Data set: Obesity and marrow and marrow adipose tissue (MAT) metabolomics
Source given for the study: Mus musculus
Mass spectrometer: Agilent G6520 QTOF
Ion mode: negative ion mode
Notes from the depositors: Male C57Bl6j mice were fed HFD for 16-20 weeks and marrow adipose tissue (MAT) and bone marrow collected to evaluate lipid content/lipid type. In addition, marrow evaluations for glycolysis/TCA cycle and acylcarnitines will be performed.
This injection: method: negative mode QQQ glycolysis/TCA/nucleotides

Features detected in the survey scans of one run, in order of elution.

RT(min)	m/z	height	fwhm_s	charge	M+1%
9.39	1052.613	8.5e2	11	-	-
9.40	474.860	2.6e3	93	-	-
9.40	294.620	2.2e3	7	-	-
9.40	882.692	1.7e3	15	1	35
9.40	580.822	1.7e3	60	-	-
9.40	836.672	1.6e3	12	-	-
9.40	1134.601	1.6e3	34	-	-
9.40	720.723	1.6e3	11	-	-
9.40	486.892	1.3e3	35	-	-
9.40	460.831	1.3e3	24	-	-
9.40	818.712	1.3e3	8	-	-
9.40	550.863	1.3e3	67	-	-
9.40	1104.578	1.3e3	49	-	-
9.40	932.669	1.2e3	27	-	-
9.40	712.750	1.2e3	51	-	-
9.40	200.888	1.2e3	15	-	-
9.40	826.696	1.2e3	23	-	-
9.40	508.775	1.1e3	58	-	-
9.40	1018.614	1.1e3	8	-	-
9.40	802.696	1.1e3	7	-	-
9.40	1156.554	1.0e3	18	-	-
9.40	950.632	9.7e2	7	-	-
9.40	831.677	8.9e2	17	-	-
9.40	287.978	8.7e2	11	-	-
9.40	865.672	8.5e2	7	-	-
9.40	906.713	8.1e2	15	-	-
9.42	612.799	3.2e3	48	-	-
9.42	1046.613	3.2e3	50	1	32
9.42	1152.578	2.5e3	116	1	34
9.42	130.087	2.2e3	141	-	-
9.42	728.718	2.1e3	21	-	-
9.42	604.788	2.1e3	30	-	-
9.42	556.781	2.0e3	11	-	-
9.42	758.746	2.0e3	19	-	-
9.42	776.727	1.9e3	61	-	-
9.42	1028.639	1.8e3	78	-	-
9.42	112.051	1.7e3	68	-	-
9.42	922.674	1.6e3	57	-	-
9.42	670.759	1.6e3	19	-	-
9.42	370.892	1.5e3	69	-	-
9.42	346.848	1.2e3	45	-	-
9.42	470.780	1.2e3	58	-	-
9.42	268.924	1.0e3	6	-	-
9.42	161.047	9.0e2	37	-	-
9.42	1188.547	8.9e2	23	-	-
9.42	1194.563	8.5e2	22	-	-
9.42	832.682	8.5e2	42	-	-
9.42	1176.591	8.3e2	16	-	-
9.44	458.828	3.0e3	49	-	-
9.44	540.830	2.5e3	44	-	-
9.44	482.872	2.5e3	109	-	-
9.44	498.821	2.5e3	69	-	-
9.44	864.712	2.1e3	17	-	-
9.44	884.677	1.4e3	58	-	-
9.44	494.823	1.4e3	112	-	-
9.44	768.710	1.4e3	11	-	-
9.44	428.851	1.3e3	36	-	-
9.44	354.864	1.1e3	17	-	-
9.44	1030.627	1.1e3	45	-	-
9.44	892.653	1.0e3	27	1	76
9.44	624.787	9.5e2	6	-	-
9.44	772.721	9.0e2	28	1	74
9.44	446.894	8.6e2	9	-	-
9.45	498.902	3.0e3	137	-	-
9.45	416.901	3.0e3	60	-	-
9.45	930.690	2.8e3	48	-	-
9.45	710.755	2.6e3	85	-	-
9.45	506.835	2.6e3	45	-	-
9.45	516.788	2.4e3	88	-	-
9.45	816.716	2.4e3	81	-	-
9.45	532.899	2.3e3	42	-	-
9.45	546.828	2.1e3	50	-	-
9.45	836.682	2.0e3	98	-	-
9.45	652.794	1.4e3	37	-	-
9.45	752.746	1.2e3	41	-	-
9.45	1192.568	1.1e3	40	-	-
9.45	1072.609	9.8e2	34	-	-
9.45	500.822	9.8e2	42	-	-
9.45	964.675	9.7e2	11	-	-
9.45	198.972	9.4e2	14	-	-
9.45	782.699	9.4e2	18	-	-
9.45	614.742	8.7e2	12	-	-
9.45	812.706	8.5e2	10	-	-
9.45	883.670	8.0e2	11	-	-
9.47	116.071	3.1e3	166	-	-
9.47	564.793	2.4e3	59	-	-
9.47	622.828	1.6e3	9	-	-
9.47	436.865	1.6e3	82	-	-
9.47	288.888	1.3e3	19	-	-
9.47	470.776	1.2e3	17	-	-
9.47	970.665	1.2e3	28	-	-
9.47	1050.603	9.6e2	15	-	-
9.47	729.713	9.6e2	46	-	-
9.47	1036.638	9.2e2	26	-	-
9.47	830.689	8.6e2	13	-	-
9.49	348.071	2.1e3	14	-	-
9.49	412.820	1.6e3	81	-	-
9.49	149.045	1.4e3	12	-	-
9.50	348.073	2.1e3	10	-	-
9.50	966.649	1.0e3	23	-	-
9.50	712.743	1.0e3	20	-	-
9.50	946.665	9.6e2	28	-	-
9.50	1088.590	9.4e2	24	-	-
9.50	600.782	8.2e2	7	-	-
9.52	940.662	1.1e3	26	-	-
9.52	787.675	8.8e2	13	-	-
9.54	882.695	1.5e3	25	-	-
9.54	670.833	1.4e3	43	-	-
9.54	551.470	9.7e2	10	-	-
9.54	806.692	8.5e2	8	-	-
9.54	810.707	8.1e2	10	-	-
9.55	840.729	1.1e3	28	-	-
9.55	722.706	1.0e3	10	-	-
9.55	1076.598	9.5e2	44	-	-
9.55	770.723	9.3e2	7	-	-
9.55	870.665	8.3e2	15	-	-
9.57	662.810	1.1e3	13	-	-
9.57	672.759	8.1e2	13	-	-
9.57	837.669	8.1e2	14	-	-
9.59	818.703	1.3e3	9	-	-
9.59	604.856	1.3e3	12	-	-
9.59	768.726	1.3e3	8	-	-
9.59	468.783	1.2e3	33	-	-
9.59	788.689	1.2e3	14	-	-
9.59	749.710	9.9e2	12	-	-
9.59	606.787	9.9e2	34	-	-
9.59	362.816	9.6e2	73	-	-
9.59	811.689	9.2e2	10	-	-
9.59	828.688	9.2e2	19	-	-
9.59	369.980	8.9e2	31	-	-
9.59	258.849	8.4e2	12	-	-
9.60	834.689	2.0e3	48	1	32
9.60	566.794	1.2e3	26	-	-
9.60	884.689	1.1e3	9	-	-
9.60	600.797	9.9e2	7	-	-
9.60	888.657	9.5e2	23	-	-
9.62	141.123	1.2e3	16	-	-
9.62	286.061	9.9e2	14	-	-
9.62	916.682	9.3e2	13	-	-
9.62	411.990	8.9e2	50	-	-
9.62	558.861	8.7e2	7	-	-
9.62	576.817	8.2e2	29	-	-
9.62	378.928	7.9e2	16	-	-
9.64	574.993	1.6e3	11	-	-
9.65	550.952	1.3e3	15	-	-
9.67	526.904	8.6e2	8	-	-
9.67	484.973	8.4e2	10	-	-
9.69	1162.558	7.9e2	7	-	-
9.72	1070.641	9.5e2	35	-	-
9.75	579.444	2.1e3	12	1	41
9.75	278.225	1.7e3	30	2	43
9.75	566.784	1.1e3	17	-	-
9.75	614.738	1.1e3	9	-	-
9.75	1148.562	8.1e2	11	-	-
9.77	864.711	1.6e3	26	-	-
9.77	768.716	1.4e3	26	-	-
9.77	558.779	1.4e3	54	-	-
9.77	162.960	1.3e3	53	-	-
9.77	101.024	1.2e3	111	-	-
9.77	624.754	1.2e3	22	-	-
9.77	1156.560	1.1e3	18	-	-
9.77	198.972	1.0e3	49	-	-
9.77	600.790	8.3e2	8	-	-
9.79	400.869	3.1e3	45	-	-
9.79	718.763	2.2e3	54	-	-
9.79	440.863	2.1e3	45	-	-
9.79	388.858	1.5e3	125	-	-
9.79	436.868	1.4e3	18	-	-
9.79	268.925	1.2e3	27	-	-
9.79	818.709	1.1e3	14	-	-
9.79	830.677	9.8e2	27	-	-
9.79	812.690	9.7e2	15	-	-
9.79	970.681	9.1e2	6	-	-
9.79	876.684	9.0e2	14	-	-
9.79	811.680	8.9e2	17	-	-
9.79	680.788	8.5e2	10	-	-
9.79	446.817	8.5e2	50	-	-
9.79	1082.581	8.0e2	11	-	-
9.80	334.897	3.1e3	46	-	-
9.80	426.854	2.0e3	105	-	-
9.80	452.813	1.6e3	71	-	-
9.80	288.890	1.3e3	42	-	-
9.80	532.819	1.3e3	45	-	-
9.80	988.664	1.1e3	29	-	-
9.80	322.888	1.1e3	10	-	-
9.80	970.657	9.8e2	19	-	-
9.80	1052.614	9.4e2	14	-	-
9.80	566.893	9.0e2	19	-	-
9.80	593.481	8.7e2	6	-	-
9.80	722.721	8.6e2	11	-	-
9.80	277.215	8.6e2	14	-	-
9.80	1038.609	8.5e2	38	-	-
9.80	704.799	8.2e2	10	-	-
9.80	1019.609	8.0e2	10	-	-
9.82	224.934	2.0e3	157	-	-
9.82	494.905	1.4e3	39	-	-
9.82	1134.598	1.3e3	26	-	-
9.82	788.677	1.3e3	19	-	-
9.82	778.704	1.3e3	20	-	-
9.82	428.852	1.2e3	32	-	-
9.82	932.658	9.7e2	15	-	-
9.82	1024.627	9.4e2	26	-	-
9.82	806.696	9.1e2	23	-	-
9.82	964.682	8.6e2	27	-	-
9.82	686.785	8.5e2	8	-	-
9.82	1014.628	8.3e2	28	-	-
9.82	1194.568	8.1e2	13	-	-
9.84	598.790	1.3e3	31	-	-
9.84	469.028	8.9e2	9	-	-
9.85	628.824	1.3e3	7	-	-
9.85	470.777	1.2e3	23	-	-
9.85	394.854	1.2e3	45	-	-
9.85	810.701	9.9e2	12	-	-
9.85	680.711	9.8e2	21	-	-
9.85	786.692	9.3e2	9	-	-
9.85	364.814	9.0e2	63	-	-
9.85	404.807	8.9e2	89	-	-
9.85	534.898	8.5e2	12	-	-
9.85	782.714	8.1e2	9	1	72
9.85	934.640	8.0e2	25	-	-
9.85	924.658	8.0e2	32	-	-
9.87	758.743	1.5e3	25	-	-
9.87	998.610	1.5e3	24	-	-
9.87	720.718	1.4e3	10	-	-
9.87	522.866	1.3e3	24	-	-
9.87	874.681	1.3e3	34	-	-
9.87	876.669	1.2e3	22	-	-
9.87	840.718	1.0e3	13	-	-
9.87	182.924	9.4e2	54	-	-
9.87	792.768	8.9e2	7	-	-
9.87	526.822	8.0e2	14	-	-
9.88	510.773	1.3e3	31	-	-
9.88	542.833	1.2e3	22	-	-
9.88	664.744	1.1e3	41	-	-
9.88	172.958	1.1e3	22	-	-
9.88	966.652	7.9e2	5	-	-
9.90	392.857	3.0e3	49	-	-
9.90	304.857	2.4e3	88	-	-
9.90	238.885	1.8e3	107	-	-
9.90	556.858	1.8e3	67	-	-
9.90	354.862	1.7e3	32	-	-
9.90	670.756	1.4e3	22	-	-
9.90	241.218	1.1e3	73	-	-
9.90	258.848	9.6e2	9	-	-
9.90	860.708	8.7e2	17	-	-
9.90	826.698	8.5e2	11	-	-
9.90	476.858	8.2e2	14	-	-
9.92	728.725	2.3e3	17	-	-
9.92	248.895	1.7e3	59	-	-
9.92	556.783	1.7e3	49	-	-
9.92	518.786	1.6e3	71	-	-
9.92	452.896	1.1e3	13	-	-
9.92	662.817	9.9e2	10	-	-
9.92	722.704	8.9e2	13	-	-
9.92	484.818	8.6e2	10	-	-
9.95	598.864	1.6e3	12	-	-
9.95	563.502	9.4e2	24	-	-
9.97	516.869	2.4e3	8	-	-
9.97	552.858	9.7e2	10	-	-
9.97	1194.557	8.6e2	8	-	-
9.98	982.650	9.5e2	9	-	-
9.98	788.689	9.2e2	6	-	-
10.00	579.486	1.8e3	20	1	42
10.00	282.893	1.6e3	63	-	-
10.00	247.986	1.1e3	23	-	-
10.00	770.709	8.6e2	28	-	-
10.00	436.870	8.1e2	11	-	-
10.00	277.215	7.9e2	7	-	-
10.02	590.851	9.4e2	10	-	-
10.03	231.063	1.8e3	32	-	-
10.03	882.694	1.3e3	15	-	-
10.03	255.109	1.3e3	44	-	-
10.03	562.494	1.2e3	32	-	-
10.03	670.792	1.1e3	13	-	-
10.03	268.924	9.2e2	21	-	-
10.03	970.669	8.6e2	11	-	-
10.03	614.743	8.5e2	15	-	-
10.03	171.027	8.2e2	8	-	-
10.03	362.820	8.1e2	21	-	-
10.05	460.834	1.6e3	37	-	-
10.05	834.694	1.3e3	31	-	-
10.05	574.989	1.3e3	27	-	-
10.05	598.790	1.1e3	10	-	-
10.05	768.730	1.0e3	10	-	-
10.05	141.123	1.0e3	34	-	-
10.05	509.013	8.7e2	25	-	-
10.05	818.702	8.5e2	15	-	-
10.05	484.976	8.2e2	19	-	-
10.07	131.083	1.1e3	43	-	-
10.07	786.678	1.1e3	7	-	-
10.07	462.846	9.0e2	23	-	-
10.07	652.798	8.9e2	14	-	-
10.07	585.346	8.3e2	60	-	-
10.08	446.898	8.4e2	39	-	-
10.15	581.457	9.9e2	21	-	-
10.17	269.250	9.7e2	16	-	-
10.17	566.898	8.9e2	33	-	-
10.18	426.853	1.5e3	20	-	-
10.18	248.894	1.1e3	18	-	-
10.18	836.683	9.9e2	21	-	-
10.18	266.017	9.1e2	6	-	-
10.20	529.428	2.8e3	30	1	43
10.20	287.230	1.1e3	20	-	-
10.20	576.744	9.8e2	14	-	-
10.20	730.714	9.7e2	14	-	-
10.22	286.224	8.9e2	17	-	-
10.25	597.491	1.8e3	5	-	-
10.27	195.051	1.4e3	14	-	-
10.27	594.485	1.3e3	14	-	-
10.27	566.796	7.9e2	12	-	-
10.28	622.915	8.1e2	9	-	-
10.30	515.410	1.4e3	17	1	41
10.30	589.447	1.3e3	31	-	-
10.30	346.929	1.3e3	19	-	-
10.30	574.986	1.2e3	13	-	-
10.30	469.025	9.4e2	27	-	-
10.30	542.840	7.9e2	15	-	-
10.32	297.244	2.0e3	32	-	-
10.32	526.905	1.2e3	44	-	-
10.32	510.858	8.0e2	7	-	-
10.33	364.894	1.1e3	77	-	-
10.33	256.851	9.9e2	40	-	-
10.35	255.106	1.1e3	10	-	-
10.35	598.791	8.6e2	12	-	-
10.37	550.947	1.3e3	68	-	-
10.37	428.933	1.2e3	14	-	-
10.37	452.899	9.7e2	6	-	-
10.37	522.865	8.5e2	12	-	-
10.37	532.820	8.5e2	9	-	-
10.38	378.242	2.9e3	11	1	24
10.38	532.901	1.6e3	8	-	-
10.38	580.822	9.3e2	14	-	-
10.40	238.883	1.6e3	5	-	-
10.40	604.318	1.4e3	47	-	-
10.40	571.441	1.4e3	50	-	-
10.40	296.926	1.3e3	59	-	-
10.40	533.457	1.0e3	24	1	47
10.40	775.953	9.1e2	8	1	60
10.40	460.834	8.9e2	14	-	-
10.40	662.753	8.6e2	11	-	-
10.42	531.441	1.6e3	33	-	-
10.42	269.244	8.7e2	10	-	-
10.42	788.671	8.5e2	7	-	-
10.43	551.468	1.7e3	44	-	-
10.48	617.475	1.4e3	43	1	35
10.53	730.719	9.6e2	17	-	-
10.53	510.845	8.1e2	13	-	-
10.55	547.437	1.9e3	36	-	-
10.55	245.067	1.6e3	9	-	-
10.55	604.809	1.5e3	13	-	-
10.55	307.117	7.9e2	26	-	-
10.56	532.816	9.8e2	9	-	-
10.56	256.852	8.8e2	10	-	-
10.58	280.979	1.2e3	47	-	-
10.58	376.228	1.1e3	17	-	-
10.60	296.236	2.0e3	17	2	51
10.60	119.036	1.6e3	80	-	-
10.60	545.421	1.3e3	29	1	39
10.60	508.855	1.2e3	59	-	-
10.61	499.381	9.2e2	26	1	45
10.61	518.790	8.6e2	12	-	-
10.63	615.461	1.6e3	62	1	47
10.63	598.951	1.1e3	9	-	-
10.65	338.936	9.8e2	49	-	-
10.66	574.907	1.4e3	15	-	-
10.66	519.405	1.3e3	11	-	-
10.66	296.928	1.1e3	22	-	-
10.68	508.938	1.6e3	44	-	-
10.68	528.812	8.4e2	20	-	-
10.71	523.433	1.2e3	42	-	-
10.71	198.972	8.4e2	35	-	-
10.75	519.410	1.4e3	4	-	-
10.75	446.898	9.9e2	20	-	-
10.78	186.988	1.2e3	24	-	-
10.78	656.850	1.2e3	6	-	-
10.78	646.845	8.4e2	11	-	-
10.80	379.013	1.6e3	17	-	-
10.80	604.825	1.4e3	20	-	-
10.80	586.846	1.1e3	8	-	-
10.80	460.835	9.8e2	8	-	-
10.80	308.934	9.2e2	23	-	-
10.81	226.977	2.5e3	25	-	-
10.81	194.046	1.7e3	17	-	-
10.81	228.994	1.4e3	23	-	-
10.81	564.866	1.2e3	29	-	-
10.81	388.936	1.1e3	18	-	-
10.81	498.897	1.0e3	12	-	-
10.81	346.929	1.0e3	19	-	-
10.81	569.476	9.6e2	37	-	-
10.81	332.980	8.8e2	24	-	-
10.81	740.807	8.4e2	7	-	-
10.81	370.894	8.2e2	7	-	-
10.83	468.860	2.2e3	34	-	-
10.83	402.890	1.5e3	53	-	-
10.83	550.851	1.4e3	10	-	-
10.83	704.821	9.7e2	20	-	-
10.83	446.822	9.5e2	7	-	-
10.83	486.887	9.3e2	11	-	-
10.83	247.976	8.4e2	9	-	-
10.85	414.990	1.5e3	22	-	-
